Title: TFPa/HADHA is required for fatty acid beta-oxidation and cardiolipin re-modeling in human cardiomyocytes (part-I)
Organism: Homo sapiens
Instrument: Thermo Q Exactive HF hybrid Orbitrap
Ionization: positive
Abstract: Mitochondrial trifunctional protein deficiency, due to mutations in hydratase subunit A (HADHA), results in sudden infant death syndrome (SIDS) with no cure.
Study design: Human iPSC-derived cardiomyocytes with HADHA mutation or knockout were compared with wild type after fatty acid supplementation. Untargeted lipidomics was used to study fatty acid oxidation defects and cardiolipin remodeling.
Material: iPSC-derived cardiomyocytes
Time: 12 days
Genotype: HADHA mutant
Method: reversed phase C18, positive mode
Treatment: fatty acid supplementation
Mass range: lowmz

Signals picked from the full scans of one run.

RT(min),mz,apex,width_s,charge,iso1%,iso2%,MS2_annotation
0.40,162.1123,1.2e7,2,1,7,-,C7H16NO3+
0.40,204.1229,8.0e6,2,1,10,-,C9H18NO4+
0.40,137.0709,4.3e6,3,1,8,-,
0.41,192.1593,1.0e8,2,1,10,-,Triisopropanolamine; C9H21NO3 [M+H]+
0.41,137.0457,5.6e6,3,1,5,6,
0.41,214.1404,4.9e6,2,1,8,-,
0.41,246.1698,3.4e6,3,1,10,-,
0.41,170.0810,3.0e7,2,1,9,-,C8H11NO3 [M+H]+
0.41,123.0552,5.5e6,2,1,7,-,
0.44,337.1045,3.6e7,2,1,17,6,
0.44,165.0756,7.5e6,2,1,7,-,C6H13O5+
0.44,130.1590,7.3e6,12,1,9,-,C8H20N+
0.44,316.1752,6.3e6,2,1,16,-,C15H26NO6+
0.44,158.0269,5.5e6,7,1,6,-,
0.45,321.1305,5.1e7,2,1,17,2,
0.45,344.2065,4.4e7,2,1,20,2,C17H30NO6+
0.45,299.1486,4.0e7,2,1,16,2,C15H23O6+
0.45,619.2720,3.2e7,2,1,34,7,
0.45,135.0803,8.0e6,2,1,9,-,C9H11O+
0.49,207.1589,1.2e7,2,1,12,-,
0.50,450.2330,2.1e7,2,1,22,4,
0.50,455.1883,9.9e6,2,1,23,4,
0.50,460.1961,4.0e6,2,1,28,-,
0.50,476.2639,1.8e7,2,1,29,48,C26H38NO7+
0.50,448.2326,1.5e7,2,1,28,-,
0.50,453.1879,5.8e6,3,1,30,-,
0.50,469.1621,5.8e6,2,1,24,18,
0.50,431.2060,3.9e6,3,1,27,15,
0.54,228.1957,4.8e6,3,1,14,-,
0.55,187.1262,2.0e7,2,1,9,5,
0.55,474.2484,4.2e6,2,1,26,-,C26H36NO7+
0.61,415.2110,1.7e8,2,1,28,4,
0.61,460.2686,1.7e8,2,1,29,5,C26H38NO6+
0.61,432.2374,7.8e7,2,1,27,4,C24H34NO6+
0.61,437.1928,2.0e7,2,1,25,5,
0.61,502.3157,1.3e7,2,1,37,7,
0.61,516.3314,6.3e6,2,1,34,6,
0.61,281.1380,6.2e6,2,1,17,-,C15H21O5+
0.61,453.1670,5.3e6,2,1,25,9,
0.61,459.2487,4.9e6,2,-,-,-,
0.62,506.2743,5.5e6,2,1,30,-,C27H40NO8+
0.62,130.1591,4.3e6,4,-,-,-,C8H20N+
0.64,368.2790,3.7e6,2,-,-,-,CAR 14:2; C21H37NO4 [M+H]+
0.66,488.2994,7.3e6,4,-,-,-,
0.66,483.2486,4.3e6,4,-,-,-,
0.66,502.3154,6.9e7,3,-,-,-,
0.66,397.2008,1.9e7,2,1,29,-,C24H29O5+
0.66,344.2786,6.5e6,2,-,-,-,
0.67,432.2376,3.2e9,2,1,27,5,
0.67,415.2109,2.8e9,2,1,27,5,
0.67,846.4416,4.5e8,1,1,56,18,C48H64NO12+
0.67,281.1380,1.2e8,2,1,15,1,C15H21O5+
0.67,437.1924,1.0e8,2,1,26,5,
0.67,851.3969,8.3e7,2,1,51,15,C48H60NaO12+
0.67,135.0802,2.9e7,2,1,11,-,C9H11O+
0.67,516.3314,2.0e7,4,1,30,-,C30H46NO6+
0.67,295.1173,1.8e7,2,1,15,-,C15H19O6+
0.67,453.1665,1.1e7,3,1,28,-,
0.67,531.2744,7.3e6,1,-,-,-,
0.67,211.6064,3.8e6,1,-,-,-,
0.67,299.1486,3.8e6,1,-,-,-,
0.68,388.3053,5.1e6,1,-,-,-,CAR 14:0;O; C21H41NO5 [M+H]+
0.68,503.3190,2.2e7,4,1,25,-,
0.68,459.2483,1.5e7,4,-,-,-,
0.69,460.2686,4.5e8,4,1,29,5,C26H38NO6+
0.70,130.1590,4.3e6,2,-,-,-,C8H20N+
0.71,341.2798,2.4e7,2,1,20,-,CUDA (internal standard); C19H36N2O3 [M+H]+
0.71,288.2896,5.2e6,3,-,-,-,
0.73,394.2950,3.9e6,2,1,24,-,
0.74,370.2950,2.2e7,2,1,24,-,CAR 14:1; C21H39NO4 [M+H]+
0.74,474.2848,1.9e7,2,1,32,5,C27H40NO6+
0.74,446.2534,1.2e7,2,1,29,5,C25H36NO6+
0.74,429.2270,9.1e6,2,-,-,-,
0.74,414.3213,7.6e6,2,1,24,-,CAR 16:1;O; C23H43NO5 [M+H]+
0.74,402.2273,5.6e6,2,1,26,-,C23H32NO5+
0.74,385.2007,5.3e6,2,-,-,-,C23H29O5+
0.74,430.2583,4.9e6,2,-,-,-,
0.74,313.3211,4.2e6,1,1,24,-,
0.75,158.0270,5.2e6,9,-,-,-,
0.94,502.3161,6.2e6,3,1,34,6,
0.95,286.2739,1.3e7,4,1,18,2,
0.95,158.0270,5.3e6,6,-,-,-,
0.95,268.2634,3.9e6,4,1,19,1,
0.96,372.3106,2.0e7,3,1,23,3,
0.96,308.2558,6.2e6,4,1,17,2,
0.97,416.3368,1.1e7,3,1,25,4,CAR 16:0;O; C23H45NO5 [M+H]+
0.99,267.1855,1.3e7,3,1,15,-,C18H23N2+
1.00,422.3262,4.1e6,3,1,26,3,CAR 18:3; C25H43NO4 [M+H]+
1.08,398.3264,2.2e7,3,1,25,4,CAR 16:1; C23H43NO4 [M+H]+
1.11,158.0270,5.0e6,13,-,-,-,
1.12,442.3526,1.1e7,3,1,29,4,CAR 18:1;O; C25H47NO5 [M+H]+
1.12,269.2011,1.6e7,2,1,19,2,6PPD; C18H24N2 [M+H]+
1.15,149.0233,3.4e6,4,-,-,-,C8H5O3+
1.18,300.2896,1.3e7,3,1,21,2,
1.18,322.2715,5.6e6,3,1,19,2,
1.19,448.3419,1.6e7,3,1,30,4,CAR 20:4; C27H45NO4 [M+H]+
1.22,424.3419,2.6e7,3,1,28,5,C25H46NO4+
1.23,466.2927,8.9e6,3,1,25,4,LPE 17:1; C22H44NO7P [M+H]+
1.23,496.3396,3.8e6,3,1,26,4,C24H51NO7P+
1.33,478.3216,4.4e6,2,1,33,6,C33H40N3+
1.35,496.3396,7.3e7,2,1,27,5,LPC 16:0; C24H50NO7P [M+H]+
1.35,518.3216,5.9e6,2,1,27,4,LPC 16:0; C24H50NO7P [M+Na]+
1.38,522.3553,4.0e6,3,1,30,5,C26H53NO7P+
1.41,450.3576,6.4e6,3,1,30,5,CAR 20:3; C27H47NO4 [M+H]+
1.43,424.3418,3.4e6,5,1,25,4,C25H46NO4+
1.46,400.3419,9.8e7,3,1,26,4,C23H46NO4+
1.50,522.3553,6.8e6,3,1,29,6,LPC 18:1; C26H52NO7P [M+H]+
1.50,444.3681,5.0e6,3,1,24,4,CAR 18:0;O; C25H49NO5 [M+H]+
1.50,158.0269,3.6e6,4,-,-,-,
1.53,510.3553,3.3e6,3,1,28,5,
1.54,284.3310,4.4e6,3,1,20,2,
1.56,450.3576,4.3e6,3,1,31,4,CAR 20:3; C27H47NO4 [M+H]+
1.61,426.3575,1.1e8,3,1,28,4,C25H48NO4+
1.68,510.3553,5.5e7,3,1,28,5,
1.68,532.3372,4.6e6,3,1,29,5,
1.71,174.1277,5.2e6,3,1,13,-,2;2;4-Trimethyl-1;2-dihydroquinoline; C12H15N [M+H]+
1.72,149.0233,4.5e6,7,-,-,-,C8H5O3+
2.00,149.0233,5.2e6,17,-,-,-,C8H5O3+
2.07,149.0233,5.9e6,4,-,-,-,C8H5O3+
2.08,524.3709,5.7e7,3,1,29,5,LPC 18:0; C26H54NO7P [M+H]+
2.08,546.3529,5.2e6,3,1,29,6,
2.13,158.0269,6.0e6,14,-,-,-,
2.14,149.0233,5.2e6,6,-,-,-,C8H5O3+
2.18,428.3732,3.5e7,3,1,28,4,
2.29,149.0233,5.5e6,7,-,-,-,C8H5O3+
2.40,301.1409,3.4e6,44,-,-,-,
2.41,149.0233,6.2e6,8,-,-,-,C8H5O3+
2.45,659.2866,6.2e6,4,1,32,8,
2.46,654.3316,1.0e8,3,1,36,8,
2.46,637.3050,3.8e7,3,1,38,8,
2.47,682.3631,4.5e7,4,1,40,9,
2.47,724.4097,1.5e7,3,1,43,11,
2.47,738.4254,5.7e6,3,1,47,11,
2.47,408.2927,3.4e6,3,1,23,-,C24H42NO2S+
2.54,353.2661,1.2e7,4,1,22,3,
2.79,228.1957,6.9e7,3,1,14,1,C13H26NO2+
2.79,431.3840,5.0e7,3,1,27,4,C24H51N2O4+
2.79,408.3083,2.4e7,3,1,23,3,
2.79,226.1802,2.3e7,3,1,14,2,
2.79,270.2426,1.5e7,3,1,17,2,C16H32NO2+
2.79,473.4312,9.2e6,3,1,29,5,
2.79,244.1907,5.6e6,3,1,14,-,C13H26NO3+
2.79,227.2118,5.3e6,3,1,13,-,
2.79,430.3639,4.3e6,4,1,32,-,
2.79,208.1696,3.5e6,3,1,13,-,C13H22NO+
2.79,250.1777,3.3e6,4,1,17,-,
2.79,149.0233,8.4e6,21,-,-,-,C8H5O3+
2.87,324.2169,5.9e6,19,1,20,2,
2.94,228.1958,5.3e7,3,1,13,1,C13H26NO2+
2.94,431.3841,3.6e7,3,1,27,4,
2.94,244.1907,2.1e7,3,1,14,1,C13H26NO3+
2.94,226.1802,1.5e7,3,1,13,3,
2.94,270.2427,9.8e6,2,1,17,2,C16H32NO2+
2.94,473.4312,7.4e6,3,1,29,6,
2.94,250.1777,3.6e6,3,1,13,-,
2.95,408.3083,2.5e7,3,1,23,3,
2.95,149.0233,1.2e7,9,-,-,-,C8H5O3+
2.95,430.3638,4.3e6,3,1,30,-,
2.96,367.2817,2.7e7,3,1,22,3,
3.05,301.1410,7.2e6,8,-,-,-,
3.09,149.0233,1.5e7,2,-,-,-,C8H5O3+
3.10,284.2947,6.9e6,2,1,19,-,
3.11,381.2997,1.8e7,3,1,25,4,C23H41O4+
3.13,416.3369,2.3e8,2,1,26,4,C23H46NO5+
3.13,421.2921,1.6e8,3,1,26,4,
3.13,149.0233,2.2e7,3,-,-,-,C8H5O3+
3.13,339.2893,2.1e7,2,1,21,3,
3.13,444.3681,1.0e7,2,1,28,4,
3.13,399.3103,8.8e6,2,1,25,-,C23H43O5+
3.13,437.2662,5.2e6,3,1,31,9,
3.13,479.2509,4.8e6,3,1,18,33,
3.13,819.5957,4.6e6,2,1,46,14,
3.16,310.3104,5.0e6,3,1,20,2,
3.17,301.1410,5.9e6,5,-,-,-,
3.20,413.2661,3.8e6,5,1,25,5,
3.20,436.3419,3.6e6,6,1,28,4,
3.23,149.0234,1.9e7,11,1,13,-,C8H5O3+
3.23,381.2974,1.3e8,2,1,23,3,
3.23,739.6062,5.4e6,3,1,48,12,
3.24,359.3155,1.5e7,2,1,22,3,C21H43O4+
3.24,376.3422,1.4e7,2,1,22,3,MG 18:0; C21H42O4 [M+NH4]+
3.24,341.3050,3.4e6,2,1,21,-,C21H41O3+
3.31,301.1410,8.1e6,9,1,17,-,
3.36,158.0270,7.8e6,70,-,-,-,
3.39,149.0233,2.9e7,5,-,-,-,C8H5O3+
3.42,391.2841,2.2e8,2,1,26,4,
3.42,149.0233,4.3e7,2,1,9,1,C8H5O3+
3.42,413.2660,4.3e7,3,1,26,4,
3.42,436.3418,4.0e7,3,1,29,5,
3.42,478.3889,3.0e7,3,1,32,6,C29H52NO4+
3.42,803.5431,1.9e7,2,1,52,15,
3.42,492.4044,1.0e7,3,1,36,7,
3.42,435.3215,3.8e6,3,1,37,-,
3.42,464.3732,3.3e6,3,1,29,3,
3.46,338.3417,4.8e6,3,1,24,4,
3.50,149.0234,1.4e7,2,-,-,-,C8H5O3+
3.51,301.1410,7.6e6,12,1,17,-,
3.58,638.3370,6.0e6,3,1,36,8,
3.58,708.4154,5.9e6,3,1,40,11,
3.58,621.3103,4.7e6,3,1,37,8,C33H51O7P2+
